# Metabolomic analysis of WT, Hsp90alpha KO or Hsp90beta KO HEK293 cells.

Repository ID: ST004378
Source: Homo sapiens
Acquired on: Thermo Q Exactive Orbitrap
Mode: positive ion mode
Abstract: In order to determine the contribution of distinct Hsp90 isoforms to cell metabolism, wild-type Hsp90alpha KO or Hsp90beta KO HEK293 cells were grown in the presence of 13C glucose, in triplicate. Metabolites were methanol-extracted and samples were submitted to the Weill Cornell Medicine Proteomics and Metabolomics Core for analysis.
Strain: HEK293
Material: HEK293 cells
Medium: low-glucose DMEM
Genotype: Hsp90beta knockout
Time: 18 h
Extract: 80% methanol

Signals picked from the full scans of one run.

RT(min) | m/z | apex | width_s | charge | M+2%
10.07 | 697.149 | 1.1e5 | 7 | - | -
10.07 | 273.018 | 1.1e5 | 8 | - | -
10.07 | 506.125 | 7.1e4 | 6 | - | -
10.07 | 822.162 | 6.0e4 | 5 | - | -
10.07 | 632.134 | 6.0e4 | 5 | - | -
10.07 | 152.070 | 5.8e4 | 11 | - | -
10.07 | 172.097 | 5.7e4 | 13 | - | -
10.07 | 113.071 | 5.5e4 | 13 | - | -
10.07 | 400.028 | 4.6e4 | 8 | - | -
10.07 | 247.166 | 4.6e4 | 13 | - | -
10.07 | 126.127 | 4.1e4 | 10 | - | -
10.09 | 735.099 | 3.2e5 | 8 | - | -
10.09 | 495.109 | 2.9e5 | 11 | - | -
10.09 | 860.113 | 1.9e5 | 8 | - | -
10.09 | 620.123 | 1.3e5 | 7 | - | -
10.09 | 737.095 | 9.1e4 | 6 | - | -
10.09 | 170.092 | 7.7e4 | 12 | - | -
10.09 | 171.095 | 6.4e4 | 7 | - | -
10.09 | 213.142 | 6.1e4 | 17 | - | -
10.09 | 525.043 | 6.0e4 | 7 | - | -
10.09 | 159.157 | 5.2e4 | 14 | - | -
10.09 | 151.086 | 5.1e4 | 12 | - | -
10.09 | 152.082 | 5.0e4 | 7 | - | -
10.09 | 137.045 | 4.8e4 | 8 | - | -
10.09 | 373.321 | 4.4e4 | 17 | - | -
10.09 | 168.123 | 4.4e4 | 13 | - | -
10.09 | 207.159 | 4.0e4 | 7 | - | -
10.11 | 745.138 | 1.2e5 | 6 | - | -
10.11 | 985.127 | 9.0e4 | 6 | - | -
10.11 | 142.122 | 8.6e4 | 28 | - | -
10.11 | 302.145 | 7.4e4 | 7 | - | -
10.11 | 82.048 | 5.2e4 | 7 | - | -
10.13 | 103.086 | 1.4e5 | 21 | - | -
10.13 | 393.077 | 1.4e5 | 11 | - | -
10.13 | 794.130 | 1.0e5 | 7 | - | -
10.13 | 125.107 | 7.5e4 | 16 | - | -
10.13 | 118.122 | 6.8e4 | 14 | - | -
10.15 | 127.019 | 3.5e5 | 12 | - | -
10.15 | 270.127 | 3.1e5 | 8 | - | -
10.15 | 117.066 | 3.1e5 | 10 | - | -
10.15 | 222.107 | 1.9e5 | 7 | - | -
10.15 | 220.083 | 1.6e5 | 27 | - | -
10.15 | 393.126 | 1.1e5 | 10 | - | -
10.17 | 518.092 | 3.2e5 | 12 | - | -
10.17 | 108.011 | 2.5e5 | 11 | - | -
10.17 | 171.112 | 2.3e5 | 25 | - | -
10.17 | 147.112 | 2.2e5 | 6 | - | -
10.17 | 147.038 | 2.0e5 | 11 | - | -
10.17 | 628.075 | 1.9e5 | 7 | - | -
10.17 | 190.118 | 1.5e5 | 8 | - | -
10.17 | 876.107 | 1.5e5 | 7 | - | -
10.17 | 114.055 | 1.3e5 | 9 | - | -
10.17 | 127.954 | 1.2e5 | 5 | - | -
10.19 | 751.094 | 3.8e5 | 11 | - | -
10.19 | 272.090 | 2.9e5 | 11 | - | -
10.19 | 218.102 | 2.8e5 | 14 | - | -
10.19 | 397.105 | 2.1e5 | 8 | - | -
10.19 | 252.107 | 1.9e5 | 9 | - | -
10.19 | 164.784 | 1.8e5 | 6 | - | -
10.19 | 543.174 | 1.8e5 | 5 | - | -
10.19 | 134.273 | 1.8e5 | 8 | - | -
10.19 | 775.072 | 1.6e5 | 18 | - | -
10.19 | 145.044 | 1.6e5 | 14 | - | -
10.19 | 149.515 | 1.6e5 | 11 | - | -
10.19 | 144.695 | 1.5e5 | 8 | - | -
10.19 | 404.235 | 1.4e5 | 12 | - | -
10.19 | 117.519 | 8.1e4 | 12 | - | -
10.19 | 247.128 | 7.3e4 | 8 | - | -
10.19 | 239.139 | 6.4e4 | 8 | - | -
10.21 | 465.098 | 2.7e5 | 13 | - | -
10.21 | 142.239 | 2.7e5 | 9 | - | -
10.21 | 789.071 | 2.6e5 | 6 | - | -
10.21 | 590.113 | 2.5e5 | 9 | - | -
10.21 | 173.883 | 2.4e5 | 8 | - | -
10.21 | 781.082 | 2.3e5 | 8 | - | -
10.21 | 715.127 | 1.9e5 | 11 | - | -
10.21 | 112.427 | 1.8e5 | 11 | - | -
10.21 | 200.607 | 1.7e5 | 8 | - | -
10.21 | 791.067 | 1.4e5 | 4 | - | -
10.21 | 544.101 | 7.6e4 | 11 | - | -
10.21 | 100.920 | 7.5e4 | 6 | - | -
10.21 | 74.023 | 7.4e4 | 15 | - | -
10.21 | 249.054 | 6.4e4 | 7 | - | -
10.21 | 768.121 | 6.2e4 | 8 | - | -
10.23 | 152.164 | 2.2e5 | 9 | - | -
10.23 | 393.814 | 1.5e5 | 11 | - | -
10.23 | 85.052 | 1.5e5 | 12 | - | -
10.23 | 79.671 | 5.6e4 | 12 | - | -
10.25 | 710.069 | 3.4e5 | 11 | - | -
10.25 | 151.089 | 2.1e5 | 15 | - | -
10.25 | 75.031 | 1.9e5 | 7 | - | -
10.25 | 93.560 | 1.3e5 | 13 | - | -
10.25 | 234.005 | 8.1e4 | 8 | - | -
10.25 | 78.784 | 5.7e4 | 8 | - | -
10.27 | 192.934 | 3.9e5 | 13 | - | -
10.27 | 103.799 | 3.0e5 | 11 | - | -
10.27 | 86.060 | 2.3e5 | 32 | - | -
10.27 | 181.037 | 1.9e5 | 13 | - | -
10.27 | 195.087 | 1.4e5 | 19 | - | -
10.27 | 172.073 | 1.4e5 | 13 | - | -
10.27 | 129.223 | 8.2e4 | 8 | - | -
10.27 | 253.645 | 8.1e4 | 6 | - | -
10.27 | 154.097 | 7.9e4 | 17 | - | -
10.27 | 216.132 | 6.8e4 | 8 | - | -
10.27 | 72.044 | 5.2e4 | 11 | - | -
10.29 | 393.050 | 2.9e5 | 17 | - | -
10.29 | 648.061 | 1.6e5 | 13 | - | -
10.29 | 774.077 | 1.5e5 | 7 | - | -
10.29 | 395.025 | 7.3e4 | 8 | - | -
10.29 | 79.005 | 6.8e4 | 15 | - | -
10.31 | 391.053 | 4.0e5 | 15 | - | -
10.31 | 554.056 | 3.9e5 | 13 | 1 | 29
10.31 | 360.149 | 3.7e5 | 19 | - | -
10.31 | 283.049 | 3.0e5 | 15 | - | -
10.31 | 287.043 | 2.9e5 | 14 | - | -
10.31 | 660.062 | 2.9e5 | 6 | - | -
10.31 | 551.061 | 2.7e5 | 11 | - | -
10.31 | 79.228 | 2.7e5 | 14 | - | -
10.31 | 391.283 | 2.6e5 | 5 | - | -
10.31 | 442.059 | 2.5e5 | 9 | - | -
10.31 | 605.060 | 2.5e5 | 7 | - | -
10.31 | 658.065 | 2.4e5 | 9 | - | -
10.31 | 79.006 | 2.3e5 | 13 | - | -
10.31 | 240.117 | 2.1e5 | 9 | - | -
10.31 | 607.057 | 2.1e5 | 6 | - | -
10.31 | 79.450 | 2.1e5 | 7 | - | -
10.31 | 87.044 | 2.0e5 | 20 | - | -
10.31 | 128.071 | 2.0e5 | 13 | - | -
10.31 | 450.047 | 1.8e5 | 12 | - | -
10.31 | 393.824 | 1.8e5 | 13 | - | -
10.31 | 603.064 | 1.0e5 | 11 | - | -
10.31 | 79.227 | 1.0e5 | 14 | - | -
10.31 | 168.900 | 9.7e4 | 7 | - | -
10.31 | 108.011 | 9.4e4 | 4 | - | -
10.31 | 102.385 | 9.2e4 | 7 | - | -
10.31 | 525.043 | 8.9e4 | 8 | - | -
10.31 | 161.092 | 8.8e4 | 9 | - | -
10.31 | 413.997 | 8.4e4 | 15 | - | -
10.31 | 78.784 | 7.9e4 | 6 | - | -
10.31 | 112.039 | 7.6e4 | 6 | - | -
10.31 | 76.244 | 7.5e4 | 9 | - | -
10.31 | 270.038 | 7.2e4 | 9 | - | -
10.31 | 723.051 | 6.7e4 | 18 | - | -
10.33 | 553.058 | 3.8e5 | 15 | - | -
10.33 | 274.092 | 2.6e5 | 12 | - | -
10.33 | 101.060 | 1.9e5 | 18 | - | -
10.33 | 147.100 | 1.6e5 | 4 | - | -
10.33 | 795.057 | 1.3e5 | 9 | - | -
10.33 | 234.097 | 1.2e5 | 14 | - | -
10.33 | 495.062 | 1.2e5 | 13 | - | -
10.33 | 662.059 | 1.2e5 | 13 | - | -
10.33 | 287.135 | 1.1e5 | 17 | - | -
10.33 | 656.068 | 1.0e5 | 8 | - | -
10.33 | 289.041 | 8.4e4 | 18 | - | -
10.35 | 552.059 | 4.0e5 | 14 | - | -
10.35 | 344.041 | 1.3e5 | 12 | - | -
10.35 | 609.054 | 1.0e5 | 11 | - | -
10.35 | 110.060 | 8.8e4 | 6 | - | -
10.35 | 114.055 | 8.7e4 | 8 | - | -
10.35 | 79.672 | 7.3e4 | 12 | - | -
10.37 | 333.086 | 3.7e5 | 15 | 1 | -
10.37 | 310.113 | 3.2e5 | 11 | - | -
10.37 | 292.102 | 1.7e5 | 13 | - | -
10.37 | 550.062 | 1.4e5 | 14 | - | -
10.37 | 545.029 | 1.2e5 | 8 | - | -
10.37 | 123.100 | 9.6e4 | 8 | - | -
10.37 | 873.073 | 8.4e4 | 9 | - | -
10.37 | 874.071 | 8.2e4 | 9 | - | -
10.39 | 389.055 | 8.5e4 | 13 | - | -
10.39 | 872.076 | 7.9e4 | 11 | - | -
10.39 | 137.071 | 7.4e4 | 30 | - | -
10.39 | 232.043 | 7.2e4 | 8 | - | -
10.41 | 198.010 | 2.6e5 | 24 | - | -
10.41 | 420.014 | 2.1e5 | 11 | - | -
10.41 | 144.982 | 1.6e5 | 38 | - | -
10.41 | 330.009 | 1.3e5 | 10 | - | -
10.41 | 503.049 | 1.1e5 | 11 | - | -
10.41 | 391.193 | 9.9e4 | 14 | - | -
10.41 | 168.044 | 9.3e4 | 11 | - | -
10.41 | 316.982 | 8.3e4 | 17 | - | -
10.41 | 163.978 | 7.2e4 | 5 | - | -
10.41 | 400.028 | 6.2e4 | 7 | - | -
10.43 | 333.176 | 2.0e5 | 15 | - | -
10.43 | 263.146 | 1.6e5 | 17 | - | -
10.43 | 395.047 | 1.4e5 | 13 | - | -
10.43 | 211.012 | 1.3e5 | 8 | - | -
10.43 | 295.000 | 1.2e5 | 8 | - | -
10.43 | 135.067 | 1.0e5 | 5 | - | -
10.43 | 195.097 | 8.8e4 | 26 | - | -
10.43 | 300.138 | 8.4e4 | 10 | - | -
10.43 | 173.083 | 7.4e4 | 11 | - | -
10.43 | 146.092 | 6.2e4 | 17 | - | -
10.43 | 167.081 | 6.1e4 | 12 | - | -
10.43 | 339.047 | 5.6e4 | 14 | - | -
10.43 | 193.143 | 3.3e4 | 16 | - | -
10.43 | 228.044 | 3.2e4 | 5 | - | -
10.45 | 189.030 | 2.0e5 | 12 | - | -
10.45 | 100.076 | 1.8e5 | 26 | - | -
10.45 | 150.000 | 8.7e4 | 7 | - | -
10.45 | 126.066 | 6.8e4 | 13 | - | -
10.45 | 405.104 | 6.7e4 | 6 | - | -
10.45 | 215.157 | 5.9e4 | 11 | - | -
10.47 | 135.067 | 2.5e5 | 6 | - | -
10.47 | 365.104 | 1.7e5 | 12 | - | -
10.47 | 246.022 | 1.5e5 | 13 | - | -
10.47 | 119.090 | 1.5e5 | 21 | - | -
10.47 | 317.054 | 1.5e5 | 6 | - | -
10.47 | 273.018 | 1.4e5 | 11 | - | -
10.47 | 151.071 | 1.4e5 | 10 | - | -
10.47 | 230.045 | 1.3e5 | 8 | - | -
10.47 | 199.056 | 9.7e4 | 14 | - | -
10.47 | 387.198 | 8.5e4 | 8 | - | -
10.47 | 194.117 | 7.8e4 | 7 | - | -
10.47 | 150.058 | 7.7e4 | 5 | - | -
10.47 | 264.049 | 7.5e4 | 5 | - | -
10.47 | 172.096 | 7.3e4 | 29 | - | -
10.47 | 197.165 | 7.1e4 | 7 | - | -
10.47 | 393.161 | 6.3e4 | 10 | - | -
10.47 | 332.094 | 6.1e4 | 7 | - | -
10.47 | 80.948 | 3.5e4 | 5 | - | -
10.49 | 324.149 | 4.0e5 | 18 | - | -
10.49 | 130.061 | 3.8e5 | 12 | - | -
10.49 | 87.055 | 2.1e5 | 12 | - | -
10.49 | 963.279 | 1.1e5 | 10 | - | -
10.49 | 241.049 | 1.0e5 | 8 | - | -
10.49 | 936.126 | 1.0e5 | 6 | - | -
10.49 | 279.128 | 9.7e4 | 12 | - | -
10.49 | 325.126 | 9.1e4 | 7 | - | -
10.49 | 531.074 | 8.1e4 | 6 | - | -
10.49 | 295.095 | 7.1e4 | 11 | - | -
10.49 | 157.061 | 6.8e4 | 10 | - | -
10.49 | 334.568 | 6.4e4 | 12 | - | -
10.49 | 385.128 | 6.1e4 | 11 | - | -
10.51 | 72.081 | 3.1e5 | 17 | - | -
10.51 | 811.112 | 2.6e5 | 18 | - | -
10.51 | 77.036 | 1.6e5 | 12 | - | -
10.51 | 246.156 | 1.6e5 | 10 | - | -
10.51 | 914.145 | 1.6e5 | 11 | - | -
10.51 | 128.071 | 1.5e5 | 27 | - | -
10.51 | 333.564 | 1.5e5 | 17 | 2 | -
10.51 | 119.073 | 1.4e5 | 14 | - | -
10.51 | 295.072 | 1.3e5 | 7 | - | -
10.51 | 800.121 | 1.2e5 | 7 | - | -
10.51 | 158.081 | 1.1e5 | 26 | - | -
10.51 | 185.032 | 1.0e5 | 12 | - | -
10.51 | 141.066 | 8.1e4 | 23 | - | -
10.51 | 136.071 | 8.0e4 | 8 | - | -
10.51 | 134.058 | 6.5e4 | 11 | - | -
10.51 | 314.134 | 6.2e4 | 10 | - | -
10.51 | 118.123 | 6.2e4 | 30 | - | -
10.51 | 192.086 | 6.2e4 | 19 | - | -
10.51 | 310.120 | 5.3e4 | 10 | - | -
10.53 | 166.086 | 3.2e5 | 29 | - | -
10.53 | 150.058 | 3.1e5 | 4 | 1 | -
10.53 | 162.112 | 2.9e5 | 5 | - | -
10.53 | 105.042 | 2.6e5 | 27 | - | -
10.53 | 182.081 | 2.5e5 | 8 | - | -
10.53 | 166.053 | 1.9e5 | 6 | - | -
10.53 | 220.117 | 1.7e5 | 8 | - | -
10.53 | 833.165 | 1.4e5 | 16 | - | -
10.53 | 133.105 | 1.3e5 | 25 | - | -
10.53 | 191.040 | 1.3e5 | 7 | - | -
10.53 | 228.117 | 1.2e5 | 14 | - | -
10.53 | 327.008 | 1.1e5 | 29 | - | -
10.53 | 170.092 | 1.1e5 | 19 | - | -
10.53 | 794.147 | 1.0e5 | 14 | - | -
10.53 | 233.066 | 9.4e4 | 10 | - | -
10.53 | 186.107 | 8.9e4 | 18 | - | -
10.53 | 147.053 | 8.3e4 | 10 | - | -
10.53 | 140.002 | 7.6e4 | 19 | - | -
10.53 | 97.040 | 5.9e4 | 6 | - | -
10.53 | 125.090 | 5.9e4 | 19 | - | -
10.53 | 414.042 | 5.7e4 | 6 | - | -
10.53 | 188.128 | 3.0e4 | 17 | - | -
10.55 | 737.613 | 2.1e5 | 16 | 1 | -
10.55 | 157.074 | 1.7e5 | 22 | - | -
10.55 | 206.077 | 1.3e5 | 26 | - | -
10.55 | 479.245 | 1.3e5 | 14 | - | -
10.55 | 368.156 | 1.1e5 | 13 | - | -
10.55 | 288.119 | 1.0e5 | 13 | - | -
10.55 | 83.483 | 7.4e4 | 10 | - | -
10.55 | 143.081 | 6.6e4 | 25 | - | -
10.55 | 138.091 | 5.0e4 | 25 | - | -
10.57 | 73.901 | 1.1e5 | 8 | - | -
10.57 | 158.036 | 6.5e4 | 23 | - | -
10.57 | 126.091 | 5.5e4 | 17 | - | -
10.57 | 325.022 | 4.9e4 | 7 | - | -
10.57 | 392.287 | 4.2e4 | 8 | - | -
10.59 | 363.187 | 2.5e5 | 12 | - | -
10.59 | 335.070 | 2.4e5 | 14 | 2 | -
10.59 | 163.071 | 1.7e5 | 16 | - | -
10.59 | 385.113 | 1.4e5 | 11 | - | -
10.59 | 272.143 | 1.0e5 | 16 | - | -
10.59 | 210.088 | 9.6e4 | 13 | - | -
10.59 | 748.604 | 9.5e4 | 16 | 2 | -
10.59 | 469.214 | 8.1e4 | 7 | - | -
10.59 | 683.090 | 7.2e4 | 13 | 2 | -
10.59 | 165.113 | 6.3e4 | 11 | - | -
10.59 | 116.034 | 5.8e4 | 13 | - | -
10.59 | 816.129 | 5.5e4 | 13 | - | -
10.59 | 168.077 | 5.5e4 | 14 | - | -
10.59 | 228.098 | 5.4e4 | 8 | - | -
10.59 | 140.082 | 4.9e4 | 20 | - | -
10.61 | 674.149 | 3.4e5 | 16 | 1 | -
10.61 | 677.615 | 1.4e5 | 11 | - | -
10.61 | 542.067 | 1.2e5 | 18 | - | -
10.61 | 159.113 | 1.0e5 | 24 | - | -
10.61 | 301.187 | 7.7e4 | 16 | - | -
10.61 | 175.119 | 7.6e4 | 20 | - | -
10.61 | 676.610 | 6.1e4 | 11 | - | -
10.61 | 74.012 | 5.8e4 | 7 | - | -
10.61 | 229.227 | 5.5e4 | 18 | - | -
10.61 | 171.095 | 5.4e4 | 24 | - | -
10.61 | 389.166 | 3.8e4 | 7 | - | -
10.63 | 333.063 | 3.0e5 | 17 | - | -
10.63 | 675.106 | 2.8e5 | 14 | 2 | -
10.63 | 213.098 | 2.6e5 | 26 | - | -
10.63 | 73.788 | 2.6e5 | 16 | - | -
10.63 | 879.172 | 1.9e5 | 12 | 1 | -
10.63 | 272.171 | 1.8e5 | 18 | - | -
10.63 | 214.091 | 1.6e5 | 22 | - | -
10.63 | 239.139 | 1.4e5 | 25 | - | -
10.63 | 350.120 | 1.2e5 | 17 | - | -
10.63 | 738.115 | 1.2e5 | 16 | 1 | 87
10.63 | 73.901 | 1.2e5 | 8 | - | -
10.63 | 124.059 | 8.0e4 | 25 | - | -
10.63 | 812.115 | 7.9e4 | 14 | - | -
10.63 | 128.107 | 6.5e4 | 23 | - | -
10.63 | 782.634 | 6.1e4 | 8 | - | -
10.63 | 361.100 | 5.8e4 | 8 | - | -
10.63 | 168.123 | 5.8e4 | 10 | - | -
10.63 | 185.092 | 5.5e4 | 24 | - | -
10.63 | 227.102 | 2.8e4 | 8 | - | -
10.65 | 150.076 | 3.6e5 | 13 | - | -
10.65 | 345.126 | 2.0e5 | 17 | - | -
10.65 | 290.099 | 1.8e5 | 12 | - | -
10.65 | 198.052 | 1.7e5 | 13 | - | -
10.65 | 233.113 | 1.7e5 | 19 | - | -
10.65 | 200.068 | 1.4e5 | 13 | - | -
10.65 | 136.076 | 1.1e5 | 27 | - | -
10.65 | 404.235 | 8.4e4 | 26 | - | -
10.65 | 198.089 | 8.2e4 | 11 | - | -
10.65 | 74.347 | 8.2e4 | 12 | - | -
10.65 | 149.071 | 7.4e4 | 20 | - | -
10.65 | 431.119 | 7.1e4 | 10 | - | -
10.65 | 124.039 | 6.4e4 | 16 | - | -
10.65 | 276.166 | 6.4e4 | 11 | - | -
10.65 | 266.123 | 6.2e4 | 7 | - | -
10.65 | 686.600 | 5.9e4 | 11 | - | -
10.65 | 219.073 | 5.6e4 | 12 | - | -
10.65 | 136.112 | 4.9e4 | 14 | - | -
10.65 | 74.012 | 4.6e4 | 5 | - | -
10.65 | 173.128 | 4.6e4 | 7 | - | -
10.65 | 200.023 | 4.6e4 | 17 | - | -
10.65 | 223.075 | 4.5e4 | 6 | - | -
10.65 | 259.190 | 3.9e4 | 12 | - | -
10.65 | 74.346 | 3.5e4 | 13 | - | -
10.67 | 130.046 | 2.3e5 | 8 | - | -
10.67 | 297.138 | 1.6e5 | 23 | - | -
10.67 | 218.150 | 1.3e5 | 16 | - | -
10.67 | 359.192 | 1.1e5 | 11 | - | -
10.67 | 146.980 | 9.1e4 | 12 | - | -
10.67 | 172.072 | 7.7e4 | 16 | - | -
10.67 | 286.159 | 6.6e4 | 7 | - | -
10.67 | 124.076 | 6.4e4 | 24 | - | -
10.67 | 360.139 | 6.3e4 | 10 | - | -
10.67 | 677.112 | 5.5e4 | 13 | - | -
10.67 | 117.102 | 5.4e4 | 14 | - | -
10.69 | 106.046 | 2.4e5 | 4 | - | -
10.69 | 103.087 | 1.7e5 | 23 | - | -
10.69 | 284.079 | 1.2e5 | 11 | - | -
10.69 | 202.071 | 1.0e5 | 20 | - | -
10.69 | 144.065 | 1.0e5 | 25 | - | -
10.69 | 279.165 | 9.9e4 | 11 | - | -
10.69 | 245.113 | 7.6e4 | 8 | - | -
10.69 | 323.154 | 7.5e4 | 12 | - | -
10.69 | 359.156 | 7.4e4 | 7 | - | -
10.69 | 243.043 | 6.4e4 | 8 | - | -
10.69 | 409.138 | 5.7e4 | 10 | - | -
10.69 | 126.074 | 5.6e4 | 17 | - | -
10.69 | 168.065 | 5.3e4 | 10 | - | -
10.69 | 276.155 | 5.1e4 | 11 | - | -
10.69 | 220.064 | 5.0e4 | 8 | - | -
10.71 | 320.091 | 3.3e5 | 11 | - | -
10.71 | 691.114 | 1.5e5 | 19 | - | -
10.71 | 291.118 | 1.1e5 | 14 | - | -
10.71 | 244.165 | 1.1e5 | 12 | - | -
10.71 | 708.079 | 9.7e4 | 13 | - | -
10.71 | 195.003 | 8.8e4 | 10 | - | -
10.71 | 364.117 | 6.7e4 | 11 | - | -
10.71 | 232.118 | 5.7e4 | 12 | - | -
10.71 | 448.166 | 5.3e4 | 8 | - | -
10.71 | 144.138 | 5.1e4 | 17 | - | -
10.71 | 137.046 | 5.0e4 | 22 | - | -
10.71 | 372.083 | 4.9e4 | 6 | - | -
10.71 | 249.039 | 4.6e4 | 6 | - | -
10.71 | 211.012 | 4.6e4 | 5 | - | -
10.71 | 901.152 | 4.5e4 | 10 | - | -
10.73 | 404.161 | 3.0e5 | 12 | 1 | -
10.73 | 164.092 | 2.6e5 | 10 | - | -
